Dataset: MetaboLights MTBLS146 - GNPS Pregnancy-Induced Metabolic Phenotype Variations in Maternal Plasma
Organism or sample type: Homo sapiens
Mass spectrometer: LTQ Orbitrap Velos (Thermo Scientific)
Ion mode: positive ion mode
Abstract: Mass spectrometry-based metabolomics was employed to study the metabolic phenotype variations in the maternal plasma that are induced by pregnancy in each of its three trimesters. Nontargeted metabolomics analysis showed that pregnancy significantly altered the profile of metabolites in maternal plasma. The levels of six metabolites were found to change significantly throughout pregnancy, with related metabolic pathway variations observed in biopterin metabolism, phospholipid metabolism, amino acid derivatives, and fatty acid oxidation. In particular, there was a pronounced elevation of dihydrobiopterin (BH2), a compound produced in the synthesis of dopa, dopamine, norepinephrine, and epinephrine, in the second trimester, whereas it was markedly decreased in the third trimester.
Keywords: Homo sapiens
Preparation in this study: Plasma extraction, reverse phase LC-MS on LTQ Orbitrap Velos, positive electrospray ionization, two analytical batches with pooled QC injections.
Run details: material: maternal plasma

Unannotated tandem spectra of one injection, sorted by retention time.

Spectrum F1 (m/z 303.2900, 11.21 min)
103.1436,14.2%
104.1342,35.3%
105.1354,3.3%
115.1108,2.5%
131.1634,26.2%
132.1252,100.0%
133.1000,10.8%
141.1324,2.2%
150.0723,8.4%
155.1334,2.7%
158.1817,16.1%
159.1298,4.4%
170.1713,3.8%
173.1395,7.0%
176.1515,11.7%
183.1544,11.4%
184.1591,4.6%
201.1774,48.6%
202.1335,34.8%
203.1552,5.2%
220.2162,2.5%
228.2346,5.2%
246.2499,8.8%
247.2674,2.2%
258.2311,2.0%
284.3535,2.5%

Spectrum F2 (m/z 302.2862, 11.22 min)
90.0575,2.6%
103.0916,12.5%
104.0791,33.3%
116.1544,2.2%
131.1051,24.5%
132.1035,100.0%
141.1274,3.0%
150.0379,8.1%
158.1281,14.9%
170.1988,3.8%
173.1264,9.0%
176.1508,13.4%
183.1271,15.3%
201.1374,73.2%
202.1557,33.1%
219.1873,2.3%
220.2368,3.6%
228.2213,8.2%
246.2816,12.8%
258.2448,2.5%

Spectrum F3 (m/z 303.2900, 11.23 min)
105.1400,3.4%
115.1530,2.0%
131.1553,27.4%
132.1558,100.0%
133.1287,10.7%
141.1395,2.1%
150.1645,8.2%
155.1773,3.0%
158.1691,17.3%
159.1627,4.0%
173.1909,6.4%
176.1891,13.3%
183.1854,10.9%
184.1743,3.6%
201.1784,50.6%
202.1618,32.5%
203.1624,4.6%
220.2276,2.8%
228.2705,4.7%
246.2793,7.7%
258.2848,2.8%

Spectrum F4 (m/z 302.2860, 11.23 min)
103.1392,14.7%
115.1398,3.2%
122.1091,2.0%
131.1249,28.0%
132.1335,100.0%
141.1522,2.3%
150.1582,8.0%
155.1884,3.5%
158.1853,17.8%
159.1635,2.7%
170.2142,2.8%
173.1804,8.6%
176.1775,13.7%
183.1995,12.5%
201.1667,70.8%
202.1692,31.7%
219.2126,2.8%
220.2228,3.2%

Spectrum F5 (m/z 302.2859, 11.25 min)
103.1307,14.5%
104.1117,35.6%
115.1043,2.8%
122.1366,2.4%
131.1433,29.1%
132.1401,100.0%
150.1188,8.5%
155.1280,3.2%
158.1700,15.5%
159.1155,2.0%
170.2222,3.7%
173.1494,10.5%
176.1855,11.8%
183.1673,15.6%
201.1855,74.9%
202.1827,34.0%
214.2235,2.4%
219.2390,2.4%
220.2425,3.5%
228.2474,5.7%
258.3170,3.2%

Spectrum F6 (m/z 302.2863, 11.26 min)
90.0638,3.5%
103.1012,13.7%
104.0880,31.0%
115.1535,2.2%
131.1244,28.7%
132.0919,100.0%
141.1307,3.3%
150.1478,10.6%
155.1196,3.5%
159.1550,3.0%
170.1922,3.3%
176.1553,13.4%
183.1537,20.7%
201.1645,83.8%
202.1445,40.6%
214.1810,7.4%
219.1703,3.6%
220.2103,5.3%
228.2100,7.9%
246.2876,13.6%
258.2057,4.3%
284.3114,10.0%
285.2846,3.5%

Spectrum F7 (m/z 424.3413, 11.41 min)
123.1468,5.7%
133.1348,19.0%
135.1205,12.7%
144.0960,11.9%
147.1189,26.5%
149.1695,20.8%
151.1232,11.4%
153.1600,8.6%
157.0707,17.8%
161.1384,35.9%
163.1699,17.0%
165.1695,25.9%
167.1304,11.2%
175.1613,37.8%
177.1803,7.0%
179.1569,22.7%
181.1841,15.5%
189.1544,33.1%
193.1140,16.1%
207.1960,15.7%
227.2320,10.4%
239.1772,7.4%
241.2077,14.5%
245.3048,100.0%
253.2302,9.6%
255.2078,22.4%
267.2470,10.9%
269.2397,21.8%
281.3251,16.0%
283.2531,21.2%
295.2834,17.0%
297.3083,6.4%
309.3463,13.8%
365.3276,21.6%
392.3954,6.9%
406.3802,16.1%

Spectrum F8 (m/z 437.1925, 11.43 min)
243.2026,2.6%
259.1997,2.3%
303.2407,100.0%
304.2207,6.0%
377.2925,4.0%
391.3185,3.9%
405.2315,3.7%
407.2374,9.6%
409.2652,2.6%
418.7198,3.4%
419.3675,8.9%

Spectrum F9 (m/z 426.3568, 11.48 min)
135.1559,8.6%
139.1673,4.8%
144.1447,4.8%
149.1715,9.7%
153.1575,5.4%
157.0962,13.5%
163.1821,8.9%
165.2117,2.4%
167.1864,9.2%
177.1955,9.4%
181.1760,8.4%
185.1594,2.4%
191.2022,6.5%
195.1725,8.7%
199.0986,4.1%
205.1863,3.7%
209.2082,9.3%
213.1662,5.1%
223.2404,2.3%
227.1711,11.4%
241.2130,16.9%
255.2605,29.2%
265.3274,58.3%
269.2758,30.6%
283.2586,40.5%
297.3052,34.8%
311.3029,29.2%
325.3561,11.1%
358.3944,5.3%
367.3664,100.0%
368.0512,3.0%
408.3477,5.1%

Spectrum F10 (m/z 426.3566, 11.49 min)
135.1382,6.7%
139.1328,4.2%
144.1299,4.4%
149.1886,7.9%
157.0544,12.6%
163.1781,8.9%
177.1924,8.5%
181.1584,8.7%
191.1500,5.9%
195.1588,6.2%
205.2498,2.8%
209.2208,6.8%
213.2648,4.1%
227.1691,10.8%
241.1948,15.9%
247.3064,34.6%
255.2296,25.4%
265.3091,53.8%
269.2324,31.5%
283.2947,39.2%
297.2647,32.4%
311.3041,27.6%
325.3189,10.3%
358.4343,5.0%
367.3684,100.0%
408.3147,3.7%

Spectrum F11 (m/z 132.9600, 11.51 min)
87.0444,8.6%
88.0922,4.1%
88.9392,94.0%
89.9533,4.2%
101.0077,100.0%
105.0526,29.8%
119.0060,2.9%

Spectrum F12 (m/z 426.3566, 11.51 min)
139.1588,3.6%
144.1294,4.4%
149.1868,8.3%
153.1546,6.0%
157.1065,14.1%
163.1917,8.4%
167.1475,8.8%
171.1435,2.2%
177.1587,9.5%
181.2066,6.0%
191.2001,6.2%
195.1771,7.5%
199.1284,2.6%
209.2056,6.3%
213.1659,4.4%
227.2317,10.3%
241.2191,14.9%
255.2371,24.3%
265.3049,49.4%
269.2455,31.9%
283.2773,35.8%
297.3090,29.2%
299.3642,3.0%
311.3229,23.9%
325.3287,10.4%
367.3794,100.0%
380.2220,2.7%
381.4013,3.5%
383.0571,7.3%
394.4088,2.2%
395.2286,2.0%
399.2677,4.0%
408.4077,7.9%
409.3093,3.1%

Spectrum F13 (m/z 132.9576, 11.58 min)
87.1103,6.0%
88.9499,78.4%
89.9599,2.7%
91.1205,3.6%
101.0380,100.0%
105.0493,18.5%

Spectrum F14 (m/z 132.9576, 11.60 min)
87.0932,8.3%
88.0703,3.9%
89.0075,99.0%
89.9418,2.6%
101.0259,100.0%
105.1151,22.9%

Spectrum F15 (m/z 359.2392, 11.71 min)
179.1275,2.1%
185.0745,20.6%
229.1822,2.3%
230.2866,2.3%
247.2190,4.7%
259.2446,2.5%
269.1916,3.0%
271.2139,3.8%
275.2316,2.6%
276.3468,2.1%
285.1928,3.4%
297.3177,2.6%
299.0954,100.0%
300.3424,2.1%
301.3718,4.3%
302.3328,2.2%
303.2578,7.3%
309.3597,6.2%
313.2419,12.0%
315.2835,18.3%
317.2185,4.0%
323.3851,5.4%
327.2285,28.9%
329.2955,2.7%
331.2429,4.8%
332.2754,2.7%
341.3199,31.6%
343.2894,3.1%
345.2773,3.4%

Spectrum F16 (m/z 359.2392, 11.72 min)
167.1877,7.6%
185.1260,24.9%
203.1308,4.6%
215.1746,3.7%
247.1204,4.0%
250.2585,4.9%
256.1552,5.1%
267.1465,4.8%
285.1895,6.2%
295.3234,7.3%
299.0784,100.0%
313.2362,18.6%
315.2409,18.2%
316.1254,12.9%
317.3531,4.6%
327.3265,46.5%
329.3084,6.9%
331.2774,5.4%
341.3591,34.8%
345.1714,3.7%
355.2705,3.5%

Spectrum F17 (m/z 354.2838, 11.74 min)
103.0987,100.0%
175.1219,83.2%
337.3221,20.9%

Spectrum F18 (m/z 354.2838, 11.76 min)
103.0950,100.0%
175.0997,85.9%
337.3035,21.6%

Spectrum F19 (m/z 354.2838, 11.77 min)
103.0945,100.0%
175.1077,86.6%
337.2168,27.0%

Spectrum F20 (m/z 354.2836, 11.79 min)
103.0780,100.0%
175.1102,90.9%
337.2140,26.0%

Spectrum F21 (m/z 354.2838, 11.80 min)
103.0972,100.0%
175.0889,83.3%
337.2270,26.1%

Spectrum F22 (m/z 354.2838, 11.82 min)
103.0860,100.0%
175.1282,88.5%
337.1960,25.0%

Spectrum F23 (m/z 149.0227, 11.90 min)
85.0557,4.7%
117.0330,100.0%
119.0533,17.0%
121.0770,98.3%
129.0455,2.2%
132.8692,4.9%
145.0847,2.1%

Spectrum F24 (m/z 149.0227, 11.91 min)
85.0483,3.8%
117.0810,100.0%
119.0405,21.3%
121.0726,97.9%
131.1638,6.6%
132.0360,3.1%

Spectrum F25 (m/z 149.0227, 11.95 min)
85.0107,3.3%
105.1037,2.8%
116.9500,100.0%
118.9324,16.6%
121.0377,76.0%
132.1000,2.1%
135.0254,2.4%

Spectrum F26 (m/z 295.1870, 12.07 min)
165.1941,2.6%
169.1857,2.6%
183.0917,60.9%
191.1798,2.3%
199.2159,3.1%
203.0259,2.1%
207.1615,2.4%
211.2546,3.2%
219.0286,2.5%
223.0390,3.0%
225.2373,4.1%
232.9146,100.0%
233.9850,4.6%
238.2716,7.4%
239.2641,2.0%
249.2809,4.0%
251.1683,10.3%
252.2273,4.1%
259.2847,4.9%
262.2700,6.3%
263.3001,33.9%
265.2546,14.1%
266.2960,6.2%
278.2108,2.6%
279.2886,3.3%
280.2141,6.4%

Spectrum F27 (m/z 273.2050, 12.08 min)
111.1034,3.3%
129.0957,6.5%
143.0909,74.7%
161.0977,100.0%
215.2591,2.8%
227.2554,3.0%
228.1572,4.2%
229.2035,4.0%
230.2084,3.3%
241.1813,14.3%
255.2646,3.7%

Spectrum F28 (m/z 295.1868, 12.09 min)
165.1369,2.2%
171.1676,3.9%
182.9999,100.0%
185.0840,2.4%
193.1491,2.5%
211.1530,2.9%
218.8867,4.3%
223.0045,3.4%
232.8859,89.1%
234.0273,3.7%
237.2293,3.6%
238.3007,2.9%
240.2503,2.9%
245.3049,4.8%
249.2731,2.2%
250.2316,2.9%
251.0836,10.0%
252.1794,5.5%
263.2370,27.0%
264.2992,11.9%
265.2320,14.8%
266.1545,3.4%
267.2527,7.5%
277.2118,37.9%
278.2948,3.9%
280.2142,6.1%

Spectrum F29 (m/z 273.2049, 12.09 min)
111.1139,3.7%
129.0864,6.4%
143.0872,76.1%
161.0823,100.0%
227.2705,2.8%
228.1962,2.9%
229.1675,2.7%
241.2006,15.1%

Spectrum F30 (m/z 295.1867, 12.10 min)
175.1429,2.3%
183.0673,83.8%
206.8855,2.4%
211.1435,2.7%
218.9983,5.1%
231.2216,2.7%
232.8950,100.0%
233.9280,10.0%
245.3026,2.7%
250.9660,10.9%
252.1989,3.4%
253.2086,2.1%
254.3106,2.0%
264.2760,7.1%
265.1377,5.9%
266.3126,2.6%
277.2933,36.0%
279.2365,3.1%

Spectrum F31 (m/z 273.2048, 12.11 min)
111.0714,3.9%
129.1493,7.4%
143.0677,83.0%
161.0524,100.0%
215.2468,2.2%
229.2496,2.1%
241.1335,16.3%

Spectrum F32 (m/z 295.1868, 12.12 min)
171.1233,3.7%
183.0620,100.0%
199.2528,3.0%
211.2504,2.0%
223.1283,6.2%
232.9017,83.6%
233.9180,5.1%
237.2969,5.2%
239.2939,3.7%
245.2837,7.1%
251.1651,7.5%
252.2419,8.4%
259.3189,2.8%
262.3087,5.5%
263.3021,33.9%
265.2163,19.5%
266.2277,3.5%
267.2995,4.8%
277.2474,19.7%
278.2756,3.6%
280.2941,5.5%
286.6974,2.3%

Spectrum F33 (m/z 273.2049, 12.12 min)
111.0704,4.0%
129.0548,5.2%
143.0598,72.3%
161.0725,100.0%
161.9237,2.1%
215.1786,2.5%
228.2136,2.8%
229.2617,2.6%
230.2466,2.0%
241.1835,16.0%

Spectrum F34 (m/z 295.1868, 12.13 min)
139.1448,3.2%
175.2216,2.6%
183.0354,72.1%
199.1712,3.6%
218.9945,5.0%
232.8967,100.0%
233.9532,11.4%
236.2242,2.8%
238.2637,5.4%
245.2938,11.7%
249.3110,6.5%
251.2159,7.7%
251.9521,10.2%
254.1977,3.3%
258.8397,4.5%
262.3179,2.4%
263.3094,32.0%
264.2830,7.4%
265.1506,19.0%
266.3264,4.9%
267.3201,6.4%
280.2336,8.7%

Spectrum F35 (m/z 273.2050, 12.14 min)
111.1212,3.0%
129.0469,6.0%
143.0599,69.2%
161.0583,100.0%
227.2529,3.7%
228.1793,3.0%
229.1795,4.6%
230.1696,3.7%
241.1093,13.3%

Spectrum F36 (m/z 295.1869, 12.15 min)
183.0689,36.7%
199.1598,3.4%
219.0442,3.3%
232.9224,100.0%
233.9365,10.8%
235.1983,2.3%
237.2682,4.6%
238.2624,5.8%
239.1783,2.7%
249.2181,3.5%
251.2013,7.6%
252.2704,4.8%
253.2017,4.8%
258.9349,3.1%
263.2680,23.1%
264.1447,6.9%
265.1494,13.7%
267.2295,8.6%
277.2713,21.5%
278.3149,2.6%
279.2702,3.3%
280.3269,6.5%

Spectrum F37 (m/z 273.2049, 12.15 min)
129.1471,6.7%
143.0674,64.8%
161.0853,100.0%
215.1776,6.1%
216.2408,3.8%
227.2554,3.6%
228.1910,6.4%
229.2543,4.3%
230.1536,6.9%
231.2300,3.0%
241.1881,13.0%
242.2753,2.4%
243.2041,2.9%
245.1977,2.2%
255.2875,3.1%

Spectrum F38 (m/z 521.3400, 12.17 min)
185.2060,5.0%
258.2807,3.1%
443.4384,2.2%
503.5044,100.0%
504.2507,4.0%

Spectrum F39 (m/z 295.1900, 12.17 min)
161.1868,2.1%
171.0791,3.2%
183.1025,18.1%
185.1680,2.2%
218.9104,5.3%
223.2292,2.4%
232.8795,100.0%
233.8872,6.2%
235.1664,2.6%
240.2216,2.2%
245.2979,6.5%
250.3167,6.8%
251.1523,7.0%
252.1433,8.3%
253.1843,3.2%
254.2216,4.5%
259.1698,4.3%
263.3069,35.4%
264.2219,7.4%
265.1420,15.7%
266.0911,3.6%
267.1621,6.0%
277.2747,29.0%
279.1792,3.9%
280.2364,5.9%
281.2890,2.9%

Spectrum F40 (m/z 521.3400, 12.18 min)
185.2024,3.7%
502.3322,40.2%
503.0464,100.0%
503.7075,31.1%
504.3248,2.5%
